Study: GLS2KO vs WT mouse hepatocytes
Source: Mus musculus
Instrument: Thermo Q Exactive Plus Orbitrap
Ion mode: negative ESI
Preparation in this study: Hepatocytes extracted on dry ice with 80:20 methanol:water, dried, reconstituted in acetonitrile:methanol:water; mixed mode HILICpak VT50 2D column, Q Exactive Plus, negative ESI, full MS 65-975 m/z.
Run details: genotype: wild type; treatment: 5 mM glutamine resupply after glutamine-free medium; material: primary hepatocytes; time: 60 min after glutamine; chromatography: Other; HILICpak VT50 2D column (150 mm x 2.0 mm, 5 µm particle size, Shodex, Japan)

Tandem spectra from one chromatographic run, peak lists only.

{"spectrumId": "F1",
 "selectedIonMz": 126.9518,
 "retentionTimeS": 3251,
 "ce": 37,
 "peaks": [[126.9052,999],[127.0483,6]]}

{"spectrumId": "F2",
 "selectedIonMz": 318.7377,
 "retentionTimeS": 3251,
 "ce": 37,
 "peaks": [[70.0043,41],[116.1116,40],[126.9051,252],[134.1779,39],[261.7817,42],[318.7382,999]]}

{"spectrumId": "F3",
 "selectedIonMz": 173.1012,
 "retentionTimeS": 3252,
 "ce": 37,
 "peaks": [[104.9457,655],[106.0947,692],[154.9303,691],[168.2092,798],[173.1016,999]]}

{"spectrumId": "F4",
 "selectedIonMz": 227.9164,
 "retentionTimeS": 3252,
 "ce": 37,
 "peaks": [[100.9262,999],[126.9051,481],[171.9947,435]]}

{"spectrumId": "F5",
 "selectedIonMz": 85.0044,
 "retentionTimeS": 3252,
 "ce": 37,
 "peaks": [[62.2126,50],[72.6098,75],[75.7173,53],[78.2461,55],[85.0044,999]]}

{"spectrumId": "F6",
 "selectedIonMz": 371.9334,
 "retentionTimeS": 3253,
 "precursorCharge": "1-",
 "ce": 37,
 "peaks": [[71.3304,14],[126.9051,999]]}

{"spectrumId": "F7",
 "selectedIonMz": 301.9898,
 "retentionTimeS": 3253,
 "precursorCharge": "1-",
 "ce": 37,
 "peaks": [[71.9676,74],[71.9711,30],[114.1337,31],[126.9052,999],[296.1045,30]]}

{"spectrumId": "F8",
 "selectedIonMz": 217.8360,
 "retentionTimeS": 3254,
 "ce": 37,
 "peaks": [[52.5265,37],[63.8334,34],[65.7879,37],[75.1915,55],[117.0436,43],[126.9053,597],[217.8363,999]]}

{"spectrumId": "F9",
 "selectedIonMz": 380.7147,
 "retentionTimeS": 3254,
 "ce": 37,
 "peaks": [[126.9052,999],[380.7151,118]]}

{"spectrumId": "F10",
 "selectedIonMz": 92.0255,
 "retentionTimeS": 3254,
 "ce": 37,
 "peaks": [[65.0145,999],[92.0254,439]]}

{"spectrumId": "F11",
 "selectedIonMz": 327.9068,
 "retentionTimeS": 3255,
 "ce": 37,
 "peaks": [[126.9052,999]]}

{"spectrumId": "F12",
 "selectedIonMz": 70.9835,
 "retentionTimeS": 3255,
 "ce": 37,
 "peaks": [[50.2511,917],[51.1598,999],[52.5641,964],[53.1828,914],[57.3849,965],[59.5102,968],[60.0125,950],[61.4559,992],[65.7441,912],[66.3142,929]]}

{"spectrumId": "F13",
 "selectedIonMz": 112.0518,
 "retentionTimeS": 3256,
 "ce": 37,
 "peaks": [[52.2475,109],[52.2528,103],[59.4320,132],[65.4089,103],[65.7798,107],[70.2145,114],[73.0176,177],[82.1151,95],[88.8323,102],[112.0514,999]]}

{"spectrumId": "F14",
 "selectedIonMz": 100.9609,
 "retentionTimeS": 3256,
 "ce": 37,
 "peaks": [[84.9512,999]]}

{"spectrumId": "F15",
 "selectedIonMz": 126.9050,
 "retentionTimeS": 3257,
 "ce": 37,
 "peaks": [[126.9051,999],[127.0502,5]]}

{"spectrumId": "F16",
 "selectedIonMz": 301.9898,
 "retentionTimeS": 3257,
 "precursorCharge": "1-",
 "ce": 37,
 "peaks": [[71.5264,16],[102.0560,31],[126.9051,999]]}

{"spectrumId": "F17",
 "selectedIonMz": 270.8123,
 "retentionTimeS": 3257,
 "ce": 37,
 "peaks": [[126.9050,999],[270.8123,14]]}

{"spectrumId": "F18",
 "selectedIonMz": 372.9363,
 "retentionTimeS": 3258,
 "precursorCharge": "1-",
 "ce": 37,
 "peaks": [[67.1520,11],[70.8288,20],[70.8329,78],[87.4621,11],[91.5897,13],[101.9015,11],[126.9051,999],[157.4765,12],[278.8875,12],[330.6173,12]]}

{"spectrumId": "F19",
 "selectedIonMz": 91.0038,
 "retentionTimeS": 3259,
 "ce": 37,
 "peaks": [[51.2065,316],[69.9546,359],[71.6073,999],[85.1751,381],[89.4525,379]]}

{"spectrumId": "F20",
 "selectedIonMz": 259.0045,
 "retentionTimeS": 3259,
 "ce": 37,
 "peaks": [[63.5057,690],[68.1265,597],[75.0087,999],[89.5891,722],[90.5179,653],[127.7193,663],[171.1968,656],[175.5792,732]]}

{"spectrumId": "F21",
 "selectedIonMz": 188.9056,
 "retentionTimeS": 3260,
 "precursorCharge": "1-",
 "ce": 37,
 "peaks": [[68.9391,99],[69.2724,89],[70.8694,482],[70.8736,250],[89.5617,96],[91.4629,113],[158.7683,95],[174.3495,91],[174.8900,999],[175.1408,88]]}

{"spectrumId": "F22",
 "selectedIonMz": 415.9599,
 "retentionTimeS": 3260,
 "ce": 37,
 "peaks": [[50.2481,27],[67.7034,28],[72.4195,45],[92.3805,28],[126.9051,999],[164.9831,33],[402.9948,28]]}

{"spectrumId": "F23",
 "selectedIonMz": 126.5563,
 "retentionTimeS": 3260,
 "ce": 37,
 "peaks": [[126.9050,999]]}

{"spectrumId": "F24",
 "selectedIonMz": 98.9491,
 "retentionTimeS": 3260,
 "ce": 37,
 "peaks": [[82.9542,39],[98.9491,999]]}

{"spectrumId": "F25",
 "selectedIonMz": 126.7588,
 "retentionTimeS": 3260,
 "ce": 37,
 "peaks": [[126.9051,999]]}

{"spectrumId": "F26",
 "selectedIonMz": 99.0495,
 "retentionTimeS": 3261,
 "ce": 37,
 "peaks": [[82.9543,999]]}

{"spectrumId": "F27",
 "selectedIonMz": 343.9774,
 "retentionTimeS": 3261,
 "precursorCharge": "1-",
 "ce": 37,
 "peaks": [[70.9313,26],[72.5101,26],[94.7595,30],[98.9492,999],[98.9877,27],[333.5845,30]]}

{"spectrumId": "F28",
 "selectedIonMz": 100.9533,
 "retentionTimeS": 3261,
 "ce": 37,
 "peaks": [[84.9513,999]]}

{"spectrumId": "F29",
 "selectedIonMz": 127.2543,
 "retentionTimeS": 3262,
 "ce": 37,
 "peaks": [[126.9051,999],[127.0515,9]]}

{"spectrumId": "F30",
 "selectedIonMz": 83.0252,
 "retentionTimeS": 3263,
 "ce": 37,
 "peaks": [[56.6897,39],[58.9052,45],[59.6882,43],[71.2558,204],[83.0252,999]]}

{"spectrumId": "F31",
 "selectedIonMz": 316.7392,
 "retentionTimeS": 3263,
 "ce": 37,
 "peaks": [[71.0610,124],[126.9052,228],[138.1526,19],[145.0212,18],[316.7400,999]]}

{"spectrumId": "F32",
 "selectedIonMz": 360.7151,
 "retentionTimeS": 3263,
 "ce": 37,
 "peaks": [[51.0195,60],[126.9050,837],[299.2331,55],[360.7147,999]]}

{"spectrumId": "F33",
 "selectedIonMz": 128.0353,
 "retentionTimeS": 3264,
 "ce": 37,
 "peaks": [[125.6179,250],[128.0355,999]]}

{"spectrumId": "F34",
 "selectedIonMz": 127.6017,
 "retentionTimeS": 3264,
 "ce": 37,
 "peaks": [[64.9890,883],[74.0099,999]]}

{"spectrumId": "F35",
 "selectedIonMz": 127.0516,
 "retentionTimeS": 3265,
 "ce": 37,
 "peaks": [[126.9051,999]]}

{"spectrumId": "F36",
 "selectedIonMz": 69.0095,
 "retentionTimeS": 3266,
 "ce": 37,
 "peaks": [[56.8106,163],[64.0808,221],[69.0094,999]]}

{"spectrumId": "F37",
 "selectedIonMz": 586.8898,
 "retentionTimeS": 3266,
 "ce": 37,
 "peaks": [[51.3577,105],[58.8134,125],[67.1959,115],[83.2684,124],[126.9051,999],[176.0210,103],[478.4029,115]]}

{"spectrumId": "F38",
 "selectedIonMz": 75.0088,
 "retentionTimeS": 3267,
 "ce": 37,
 "peaks": [[72.9931,75],[75.0087,999]]}

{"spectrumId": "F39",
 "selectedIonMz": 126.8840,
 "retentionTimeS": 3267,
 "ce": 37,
 "peaks": [[126.9051,999],[127.0497,8]]}

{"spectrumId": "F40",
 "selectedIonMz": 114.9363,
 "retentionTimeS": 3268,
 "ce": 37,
 "peaks": [[71.0140,22],[72.4278,29],[95.9816,21],[114.9364,999]]}

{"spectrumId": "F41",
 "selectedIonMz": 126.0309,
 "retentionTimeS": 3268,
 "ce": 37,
 "peaks": [[72.9725,787],[74.7135,999],[79.4358,704],[85.7208,800],[85.9458,701]]}

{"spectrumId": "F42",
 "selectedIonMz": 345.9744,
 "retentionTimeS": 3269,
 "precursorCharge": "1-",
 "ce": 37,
 "peaks": [[59.5119,90],[62.3875,86],[67.9741,84],[72.1103,157],[79.6600,110],[100.9463,999],[107.5352,87],[130.8095,84],[259.0207,88]]}

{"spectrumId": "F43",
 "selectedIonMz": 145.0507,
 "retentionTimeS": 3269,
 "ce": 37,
 "peaks": [[58.6848,897],[113.7536,999],[140.8170,865]]}

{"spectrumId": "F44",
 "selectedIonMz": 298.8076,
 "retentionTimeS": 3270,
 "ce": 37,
 "peaks": [[73.0824,330],[107.0262,188],[110.0650,174],[110.0739,176],[126.9050,999],[262.0663,220],[288.9230,216]]}

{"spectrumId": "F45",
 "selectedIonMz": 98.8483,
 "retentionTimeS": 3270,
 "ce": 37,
 "peaks": [[82.9542,999]]}

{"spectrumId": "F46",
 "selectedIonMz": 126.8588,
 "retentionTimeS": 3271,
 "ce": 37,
 "peaks": [[126.9051,999],[127.0516,6]]}

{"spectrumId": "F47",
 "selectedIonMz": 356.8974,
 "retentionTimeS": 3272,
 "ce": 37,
 "peaks": [[126.9052,999]]}

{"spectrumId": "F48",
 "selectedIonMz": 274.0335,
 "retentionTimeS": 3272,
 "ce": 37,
 "peaks": [[61.4150,73],[67.4389,71],[87.7309,70],[92.7256,74],[98.9489,999],[155.8434,77],[237.9037,79],[240.3673,97]]}

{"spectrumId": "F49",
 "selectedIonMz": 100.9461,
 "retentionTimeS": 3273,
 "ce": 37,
 "peaks": [[84.9512,43],[100.9462,999]]}

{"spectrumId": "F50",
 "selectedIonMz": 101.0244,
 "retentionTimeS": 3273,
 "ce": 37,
 "peaks": [[84.9513,999]]}

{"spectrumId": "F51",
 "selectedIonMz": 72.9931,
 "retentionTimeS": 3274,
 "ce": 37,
 "peaks": [[62.4159,172],[72.9931,999]]}

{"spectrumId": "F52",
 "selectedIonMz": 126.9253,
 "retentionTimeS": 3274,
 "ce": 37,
 "peaks": [[126.9052,999],[127.0494,7]]}

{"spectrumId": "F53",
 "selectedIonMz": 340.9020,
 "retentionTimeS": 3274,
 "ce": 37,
 "peaks": [[67.8189,79],[126.9053,999],[261.8140,81]]}

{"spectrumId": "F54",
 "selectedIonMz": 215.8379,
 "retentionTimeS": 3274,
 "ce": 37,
 "peaks": [[126.9051,543],[154.8101,18],[208.2673,17],[215.8380,999]]}

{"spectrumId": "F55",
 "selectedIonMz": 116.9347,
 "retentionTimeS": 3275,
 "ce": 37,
 "peaks": [[50.9162,43],[73.0296,270],[116.9348,999]]}

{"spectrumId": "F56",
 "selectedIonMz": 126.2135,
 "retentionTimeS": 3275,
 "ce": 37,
 "peaks": [[69.8778,576],[71.3923,798],[126.2096,999]]}

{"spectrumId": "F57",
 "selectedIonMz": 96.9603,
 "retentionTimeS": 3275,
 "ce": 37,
 "peaks": [[50.6779,25],[60.7144,28],[71.6372,47],[71.6405,63],[79.9573,65],[88.6162,39],[96.9602,999]]}

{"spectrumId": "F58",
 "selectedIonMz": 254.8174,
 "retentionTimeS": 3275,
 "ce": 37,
 "peaks": [[55.9679,14],[70.8765,112],[126.9052,999],[254.8178,74]]}

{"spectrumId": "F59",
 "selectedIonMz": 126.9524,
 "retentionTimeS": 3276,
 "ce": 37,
 "peaks": [[126.9051,999],[127.0485,6]]}

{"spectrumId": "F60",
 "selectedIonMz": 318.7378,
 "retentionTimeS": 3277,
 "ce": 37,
 "peaks": [[56.4110,43],[58.1683,40],[62.4007,41],[69.3655,41],[73.4231,41],[75.7353,39],[99.1104,47],[100.1666,41],[126.9053,198],[318.7376,999]]}

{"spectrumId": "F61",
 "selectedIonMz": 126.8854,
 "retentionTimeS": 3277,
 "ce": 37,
 "peaks": [[126.9051,999],[127.0486,7]]}

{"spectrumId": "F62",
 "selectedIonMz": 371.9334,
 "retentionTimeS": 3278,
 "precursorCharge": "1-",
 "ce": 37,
 "peaks": [[126.9052,999]]}

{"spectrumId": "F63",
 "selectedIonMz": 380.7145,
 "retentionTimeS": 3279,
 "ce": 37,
 "peaks": [[126.9052,999],[380.7151,111]]}

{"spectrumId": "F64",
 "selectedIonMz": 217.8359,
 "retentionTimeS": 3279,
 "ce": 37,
 "peaks": [[70.9700,36],[126.9051,537],[156.8615,35],[217.8363,999]]}

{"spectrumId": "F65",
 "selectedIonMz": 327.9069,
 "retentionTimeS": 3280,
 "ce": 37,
 "peaks": [[126.9052,999]]}

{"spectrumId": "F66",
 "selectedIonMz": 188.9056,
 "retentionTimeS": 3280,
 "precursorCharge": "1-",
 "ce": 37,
 "peaks": [[101.1173,630],[109.1054,698],[126.9055,999],[142.9434,703]]}

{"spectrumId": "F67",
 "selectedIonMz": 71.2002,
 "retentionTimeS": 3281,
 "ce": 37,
 "peaks": [[55.5236,999],[59.1303,825],[59.6738,821]]}

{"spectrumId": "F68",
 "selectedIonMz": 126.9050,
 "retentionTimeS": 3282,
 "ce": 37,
 "peaks": [[126.9052,999]]}

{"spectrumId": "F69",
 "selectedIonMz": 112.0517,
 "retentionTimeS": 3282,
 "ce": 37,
 "peaks": [[69.6261,137],[98.5207,147],[112.0519,999]]}

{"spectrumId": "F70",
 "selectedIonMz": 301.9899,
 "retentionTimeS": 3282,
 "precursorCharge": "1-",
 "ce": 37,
 "peaks": [[71.0157,19],[102.0561,30],[126.9051,999],[174.0772,15]]}

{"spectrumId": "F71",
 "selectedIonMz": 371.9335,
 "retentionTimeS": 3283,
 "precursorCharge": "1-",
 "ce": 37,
 "peaks": [[126.9052,999],[161.1101,11],[280.7629,12]]}

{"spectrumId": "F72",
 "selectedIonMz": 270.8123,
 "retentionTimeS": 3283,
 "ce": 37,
 "peaks": [[126.9052,999],[270.8120,25]]}

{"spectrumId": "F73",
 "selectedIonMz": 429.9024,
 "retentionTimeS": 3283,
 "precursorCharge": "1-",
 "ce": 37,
 "peaks": [[72.5690,27],[102.0563,40],[126.9052,999],[290.5491,21]]}

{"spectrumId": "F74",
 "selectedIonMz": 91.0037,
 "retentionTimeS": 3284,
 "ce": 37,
 "peaks": [[67.2433,762],[72.2848,999],[72.2881,990],[85.4767,791]]}

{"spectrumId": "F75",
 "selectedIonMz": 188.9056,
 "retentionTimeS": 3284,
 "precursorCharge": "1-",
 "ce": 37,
 "peaks": [[73.9067,99],[80.0319,87],[87.0216,110],[130.1374,95],[174.8900,999]]}

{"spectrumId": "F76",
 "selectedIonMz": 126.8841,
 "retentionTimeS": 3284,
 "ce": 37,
 "peaks": [[126.9052,999],[127.0489,5]]}

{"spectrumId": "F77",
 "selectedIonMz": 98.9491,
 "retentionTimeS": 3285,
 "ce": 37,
 "peaks": [[82.9542,45],[98.9492,999]]}

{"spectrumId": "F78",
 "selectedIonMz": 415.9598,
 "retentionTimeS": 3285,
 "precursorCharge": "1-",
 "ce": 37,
 "peaks": [[51.4904,21],[52.2324,18],[56.1041,21],[73.0183,21],[76.0218,19],[126.9052,999],[164.5213,20]]}

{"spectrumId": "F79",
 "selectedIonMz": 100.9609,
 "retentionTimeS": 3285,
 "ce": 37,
 "peaks": [[84.9513,999]]}

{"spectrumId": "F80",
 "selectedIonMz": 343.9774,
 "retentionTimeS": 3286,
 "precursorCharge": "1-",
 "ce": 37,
 "peaks": [[72.4155,76],[98.9492,999],[111.5315,37],[126.9054,50],[161.4709,51],[167.1359,49],[210.3621,43]]}

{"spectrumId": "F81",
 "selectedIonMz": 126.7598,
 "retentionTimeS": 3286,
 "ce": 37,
 "peaks": [[126.9051,999]]}

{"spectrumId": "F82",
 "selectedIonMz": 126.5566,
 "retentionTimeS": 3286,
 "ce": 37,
 "peaks": [[126.9050,999]]}

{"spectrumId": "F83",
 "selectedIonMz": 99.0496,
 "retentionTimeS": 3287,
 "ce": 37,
 "peaks": [[82.9542,999]]}

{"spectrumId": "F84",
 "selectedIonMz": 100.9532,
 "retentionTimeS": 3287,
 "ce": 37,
 "peaks": [[84.9513,999]]}

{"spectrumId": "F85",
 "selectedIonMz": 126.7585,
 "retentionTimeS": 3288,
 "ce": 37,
 "peaks": [[126.9051,999]]}

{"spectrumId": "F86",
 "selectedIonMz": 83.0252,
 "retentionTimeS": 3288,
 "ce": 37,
 "peaks": [[51.4468,47],[58.6965,37],[71.1378,271],[78.9962,42],[83.0251,999]]}

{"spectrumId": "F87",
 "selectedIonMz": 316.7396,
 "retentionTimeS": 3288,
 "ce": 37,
 "peaks": [[71.0596,26],[71.0630,151],[91.8656,22],[110.8595,24],[126.9051,231],[197.1707,21],[222.2720,24],[316.7397,999]]}

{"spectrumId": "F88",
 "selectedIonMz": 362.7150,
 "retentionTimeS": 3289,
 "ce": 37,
 "peaks": [[80.8031,65],[126.9051,557],[269.3931,59],[343.3173,63],[362.7154,999]]}

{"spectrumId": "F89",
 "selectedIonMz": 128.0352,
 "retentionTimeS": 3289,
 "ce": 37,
 "peaks": [[71.0216,999],[87.3652,145],[97.3830,172],[108.2307,145],[128.0358,542]]}

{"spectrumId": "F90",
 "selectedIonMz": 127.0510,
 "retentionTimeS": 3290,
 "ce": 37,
 "peaks": [[126.9051,999],[127.0486,6]]}

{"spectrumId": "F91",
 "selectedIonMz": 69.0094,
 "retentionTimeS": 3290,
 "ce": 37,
 "peaks": [[69.0095,999]]}

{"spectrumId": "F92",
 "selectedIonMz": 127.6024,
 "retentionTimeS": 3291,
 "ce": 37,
 "peaks": [[60.0316,533],[71.8551,999],[71.8584,794],[74.5359,549],[84.6457,582]]}

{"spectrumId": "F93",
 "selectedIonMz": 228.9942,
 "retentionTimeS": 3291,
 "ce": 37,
 "peaks": [[85.0295,999],[127.8759,575],[166.0982,552]]}

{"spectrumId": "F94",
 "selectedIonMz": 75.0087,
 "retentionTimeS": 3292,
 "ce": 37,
 "peaks": [[72.9932,67],[75.0088,999]]}

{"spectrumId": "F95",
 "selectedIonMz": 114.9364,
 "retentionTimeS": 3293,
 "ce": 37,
 "peaks": [[70.4841,19],[71.8751,22],[71.8785,57],[114.9364,999]]}

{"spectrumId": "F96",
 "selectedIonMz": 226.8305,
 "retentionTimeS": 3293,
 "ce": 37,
 "peaks": [[59.6791,15],[61.7794,14],[71.8676,34],[73.8462,13],[76.5146,16],[82.4767,14],[99.5846,13],[99.9259,673],[161.2868,14],[226.8308,999]]}

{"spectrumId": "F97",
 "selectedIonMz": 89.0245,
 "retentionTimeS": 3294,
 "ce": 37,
 "peaks": [[60.4127,187],[66.3837,145],[69.2136,139],[89.0245,999]]}

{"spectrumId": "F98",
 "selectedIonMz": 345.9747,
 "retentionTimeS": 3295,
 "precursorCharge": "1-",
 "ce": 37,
 "peaks": [[54.5886,85],[56.8789,83],[67.4688,99],[72.5231,153],[88.8232,109],[99.4270,93],[100.3255,89],[100.9460,999],[262.8700,96],[335.9495,93]]}

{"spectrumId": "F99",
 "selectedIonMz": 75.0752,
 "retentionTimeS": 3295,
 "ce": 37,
 "peaks": [[72.9932,999]]}

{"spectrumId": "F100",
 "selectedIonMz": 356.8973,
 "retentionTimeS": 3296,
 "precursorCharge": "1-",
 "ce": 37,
 "peaks": [[126.9052,999]]}

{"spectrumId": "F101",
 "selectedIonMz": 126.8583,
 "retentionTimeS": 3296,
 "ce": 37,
 "peaks": [[126.9052,999],[127.0490,5]]}

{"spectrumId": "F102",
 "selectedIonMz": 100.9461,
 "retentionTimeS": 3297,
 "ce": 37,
 "peaks": [[84.9513,42],[100.9462,999]]}

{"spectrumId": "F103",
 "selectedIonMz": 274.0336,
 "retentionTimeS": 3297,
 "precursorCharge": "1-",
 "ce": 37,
 "peaks": [[77.5188,65],[80.6879,64],[84.2712,68],[98.9492,999],[140.1501,70],[231.7484,81]]}

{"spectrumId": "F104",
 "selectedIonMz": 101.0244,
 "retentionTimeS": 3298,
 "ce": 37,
 "peaks": [[84.9512,999]]}

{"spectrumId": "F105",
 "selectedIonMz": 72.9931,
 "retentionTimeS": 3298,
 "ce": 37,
 "peaks": [[50.9500,115],[54.3726,119],[64.8383,122],[72.9931,999]]}

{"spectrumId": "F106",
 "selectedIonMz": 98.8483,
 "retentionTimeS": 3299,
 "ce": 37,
 "peaks": [[82.9543,999]]}

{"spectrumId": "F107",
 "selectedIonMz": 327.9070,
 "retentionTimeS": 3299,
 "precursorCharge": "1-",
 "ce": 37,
 "peaks": [[98.9487,115],[126.9053,999],[151.1470,79],[152.8339,84],[254.8190,98],[289.8654,81],[296.0708,91]]}

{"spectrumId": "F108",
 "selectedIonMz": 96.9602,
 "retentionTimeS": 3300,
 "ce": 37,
 "peaks": [[70.3605,34],[72.6101,56],[73.1700,27],[79.9574,65],[96.9600,999]]}

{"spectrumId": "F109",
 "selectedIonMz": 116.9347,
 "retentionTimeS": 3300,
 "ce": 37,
 "peaks": [[54.9715,59],[60.8947,67],[73.0092,59],[73.0294,436],[116.9352,999]]}

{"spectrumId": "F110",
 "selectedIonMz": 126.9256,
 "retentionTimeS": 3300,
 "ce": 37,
 "peaks": [[126.9051,999],[127.0486,6]]}

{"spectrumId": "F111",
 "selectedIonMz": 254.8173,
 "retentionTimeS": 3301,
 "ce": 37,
 "peaks": [[61.5097,17],[64.2430,19],[65.2716,19],[70.8772,124],[80.7706,19],[97.3825,24],[126.9052,999],[150.4144,18],[178.6646,18],[254.8179,100]]}

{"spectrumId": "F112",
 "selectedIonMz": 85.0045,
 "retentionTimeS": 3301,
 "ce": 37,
 "peaks": [[63.9183,52],[67.6654,46],[71.4072,53],[72.3977,92],[77.8130,43],[82.0193,45],[85.0043,999]]}

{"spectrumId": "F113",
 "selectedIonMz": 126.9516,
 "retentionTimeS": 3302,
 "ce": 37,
 "peaks": [[126.9052,999],[127.0491,8]]}

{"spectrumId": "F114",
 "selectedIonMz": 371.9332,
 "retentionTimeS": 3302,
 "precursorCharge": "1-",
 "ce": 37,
 "peaks": [[126.9052,999]]}

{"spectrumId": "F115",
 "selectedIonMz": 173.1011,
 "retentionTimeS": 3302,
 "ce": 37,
 "peaks": [[54.5068,563],[70.4666,566],[85.0294,836],[173.1015,999]]}

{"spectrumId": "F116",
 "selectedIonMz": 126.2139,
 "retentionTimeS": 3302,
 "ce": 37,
 "peaks": [[55.4141,405],[56.5328,482],[67.3790,471],[86.5948,598],[126.2167,999]]}

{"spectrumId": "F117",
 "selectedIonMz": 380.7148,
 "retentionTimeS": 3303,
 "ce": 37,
 "peaks": [[126.9052,999],[380.7150,103]]}

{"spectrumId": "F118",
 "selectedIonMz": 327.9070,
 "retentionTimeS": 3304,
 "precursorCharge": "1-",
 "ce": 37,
 "peaks": [[126.9052,999]]}
